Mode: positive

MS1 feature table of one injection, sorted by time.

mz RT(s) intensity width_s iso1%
482.440 1036 2.0e1 6 -
197.974 1036 2.0e1 8 -
787.308 1036 1.7e1 7 -
399.291 1037 4.3e1 5 -
934.467 1037 2.7e1 5 -
546.456 1037 2.7e1 6 -
555.539 1037 2.6e1 5 -
619.404 1037 2.0e1 6 -
650.608 1037 7.1e1 34 -
658.566 1037 4.4e1 4 -
619.557 1037 3.8e1 7 -
510.474 1037 3.5e1 4 -
575.503 1037 2.9e1 4 -
696.598 1037 2.3e1 3 -
596.570 1038 6.5e1 15 -
536.486 1038 5.6e1 4 -
563.497 1038 4.3e1 8 -
595.556 1038 3.8e1 8 -
680.666 1038 2.8e1 6 -
551.505 1038 2.8e1 6 -
103.964 1038 2.0e1 8 -
681.647 1038 1.6e1 5 -
636.588 1038 6.6e1 6 -
607.556 1038 4.7e1 9 -
487.333 1038 4.5e1 12 -
577.520 1038 3.2e1 3 -
521.452 1038 2.6e1 8 -
537.886 1038 2.1e1 4 -
564.511 1039 7.6e1 28 -
566.524 1039 7.5e1 18 -
662.611 1039 5.9e1 11 -
690.641 1039 5.3e1 3 44
146.983 1039 3.3e1 27 -
668.569 1039 2.3e1 4 -
587.485 1039 2.1e1 4 -
598.595 1039 2.0e1 4 -
102.096 1039 2.0e1 5 -
576.887 1039 1.4e1 5 -
170.095 1039 1.4e1 4 -
538.494 1039 6.1e1 9 -
